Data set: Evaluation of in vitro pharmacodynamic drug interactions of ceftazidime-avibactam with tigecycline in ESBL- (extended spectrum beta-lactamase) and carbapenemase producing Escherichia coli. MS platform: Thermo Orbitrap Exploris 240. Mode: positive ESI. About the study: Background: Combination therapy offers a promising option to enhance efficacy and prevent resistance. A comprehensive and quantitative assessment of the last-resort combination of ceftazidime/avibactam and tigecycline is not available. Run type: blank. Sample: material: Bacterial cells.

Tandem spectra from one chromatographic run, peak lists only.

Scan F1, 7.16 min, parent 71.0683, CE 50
• mz:71.0684; h:999

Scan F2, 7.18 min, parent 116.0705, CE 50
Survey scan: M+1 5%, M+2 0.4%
• mz:116.0705; h:219
• mz:70.0651; h:999

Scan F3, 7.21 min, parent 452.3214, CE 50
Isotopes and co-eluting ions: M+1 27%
• mz:228.4270; h:999
• mz:173.5210; h:211
• mz:155.0708; h:353
• mz:121.3245; h:239
• mz:117.2180; h:229
• mz:83.2874; h:248
• mz:81.9779; h:218
• mz:57.6751; h:258

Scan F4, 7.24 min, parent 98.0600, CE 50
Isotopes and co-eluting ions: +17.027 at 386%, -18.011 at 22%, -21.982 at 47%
• mz:98.0600; h:315
• mz:70.0650; h:999

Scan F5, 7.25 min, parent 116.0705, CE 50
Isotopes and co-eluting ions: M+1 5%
• mz:116.0706; h:224
• mz:70.0650; h:999

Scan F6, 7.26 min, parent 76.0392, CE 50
• mz:76.0394; h:546
• mz:58.0651; h:999
• mz:56.7696; h:501
• mz:46.0537; h:429

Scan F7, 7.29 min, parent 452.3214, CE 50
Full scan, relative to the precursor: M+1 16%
• mz:170.1815; h:696
• mz:111.0449; h:876
• mz:89.0592; h:999
• mz:61.0730; h:719

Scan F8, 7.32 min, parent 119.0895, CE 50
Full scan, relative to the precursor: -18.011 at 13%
• mz:119.0898; h:764
• mz:102.0913; h:684
• mz:73.0844; h:999
• mz:56.0492; h:393
• mz:53.0620; h:383

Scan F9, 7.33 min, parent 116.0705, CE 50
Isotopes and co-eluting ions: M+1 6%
• mz:116.0706; h:221
• mz:70.0651; h:999

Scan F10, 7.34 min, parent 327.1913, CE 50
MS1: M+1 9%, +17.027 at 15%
• mz:295.3351; h:455
• mz:168.1025; h:546
• mz:114.0548; h:999
• mz:89.8749; h:431

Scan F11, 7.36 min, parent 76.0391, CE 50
• mz:59.0731; h:427
• mz:58.0649; h:999
• mz:52.9777; h:474
• mz:45.2760; h:390
• mz:40.5680; h:472

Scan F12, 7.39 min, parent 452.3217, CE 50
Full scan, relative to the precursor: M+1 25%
• mz:425.8100; h:120
• mz:228.4245; h:999
• mz:228.3940; h:269
• mz:179.5329; h:129
• mz:139.1240; h:114
• mz:127.3386; h:141
• mz:120.2425; h:141
• mz:99.3227; h:126
• mz:89.0600; h:206
• mz:86.2899; h:114

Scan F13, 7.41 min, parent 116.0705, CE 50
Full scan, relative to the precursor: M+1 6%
• mz:116.0705; h:216
• mz:70.0650; h:999

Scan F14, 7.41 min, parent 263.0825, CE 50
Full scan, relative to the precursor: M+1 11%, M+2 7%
• mz:159.8362; h:40
• mz:100.0683; h:40
• mz:70.0650; h:999
• mz:56.0496; h:63

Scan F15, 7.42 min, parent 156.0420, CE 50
• mz:156.0426; h:149
• mz:110.0711; h:999

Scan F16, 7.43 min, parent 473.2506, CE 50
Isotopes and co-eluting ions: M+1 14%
• mz:342.6913; h:162
• mz:290.4861; h:199
• mz:228.4354; h:488
• mz:228.4047; h:999
• mz:213.5872; h:184
• mz:111.7630; h:168
• mz:59.4774; h:154
• mz:55.1098; h:157
• mz:52.7484; h:157

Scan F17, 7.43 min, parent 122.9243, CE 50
• mz:106.0086; h:357
• mz:105.0741; h:999
• mz:58.0367; h:599
• mz:57.0527; h:735
• mz:55.0397; h:404

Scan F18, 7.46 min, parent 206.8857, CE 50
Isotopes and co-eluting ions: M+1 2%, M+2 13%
• mz:133.5867; h:352
• mz:122.9244; h:999
• mz:80.8335; h:417
• mz:62.5892; h:407
• mz:60.5565; h:368
• mz:57.0325; h:387
• mz:52.1754; h:401
• mz:51.5893; h:441

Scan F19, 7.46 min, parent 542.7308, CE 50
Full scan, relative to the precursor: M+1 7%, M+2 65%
• mz:228.4165; h:626
• mz:206.8874; h:251
• mz:122.9245; h:999
• mz:63.8463; h:144

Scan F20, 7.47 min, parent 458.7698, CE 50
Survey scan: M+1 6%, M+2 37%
• mz:228.4239; h:843
• mz:197.6443; h:247
• mz:187.1169; h:241
• mz:163.5380; h:273
• mz:122.9249; h:999
• mz:100.2471; h:306
• mz:92.3479; h:243
• mz:91.8101; h:234
• mz:59.2418; h:260
• mz:58.3432; h:244

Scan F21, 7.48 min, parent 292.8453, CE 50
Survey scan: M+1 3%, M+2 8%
• mz:228.4345; h:638
• mz:228.4021; h:999
• mz:128.3166; h:253
• mz:124.9230; h:310
• mz:119.6449; h:270
• mz:79.1752; h:227
• mz:66.1873; h:231
• mz:64.7307; h:265
• mz:57.8790; h:250
• mz:52.5268; h:247

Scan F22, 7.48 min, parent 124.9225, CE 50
• mz:95.9889; h:471
• mz:40.9611; h:999

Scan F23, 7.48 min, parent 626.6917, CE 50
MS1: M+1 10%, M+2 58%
• mz:228.4291; h:999
• mz:228.3985; h:434
• mz:206.8858; h:241
• mz:79.2251; h:164

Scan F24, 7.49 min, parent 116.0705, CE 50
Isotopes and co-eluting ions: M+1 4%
• mz:116.0705; h:211
• mz:70.0650; h:999

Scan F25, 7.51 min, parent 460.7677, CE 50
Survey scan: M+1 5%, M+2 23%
• mz:228.4172; h:999
• mz:212.4908; h:54
• mz:177.4692; h:55
• mz:149.8533; h:48
• mz:122.9246; h:93

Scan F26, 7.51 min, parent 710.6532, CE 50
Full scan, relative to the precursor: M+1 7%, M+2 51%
• mz:347.9864; h:426
• mz:241.0562; h:454
• mz:206.8862; h:434
• mz:122.9248; h:999

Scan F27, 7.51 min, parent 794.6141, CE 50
• mz:696.6526; h:56
• mz:228.4266; h:999
• mz:228.3955; h:203
• mz:212.3174; h:47
• mz:206.8864; h:103
• mz:122.9249; h:160

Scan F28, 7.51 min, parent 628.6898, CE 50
• mz:344.7398; h:999
• mz:192.2144; h:791
• mz:167.9516; h:841
• mz:90.1086; h:856

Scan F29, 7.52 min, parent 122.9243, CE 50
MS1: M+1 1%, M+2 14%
• mz:105.0740; h:555
• mz:58.0367; h:437
• mz:57.0528; h:999
• mz:47.9051; h:291

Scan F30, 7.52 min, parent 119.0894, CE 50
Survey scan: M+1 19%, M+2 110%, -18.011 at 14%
• mz:108.1121; h:541
• mz:103.0532; h:644
• mz:91.0542; h:607
• mz:73.0841; h:999
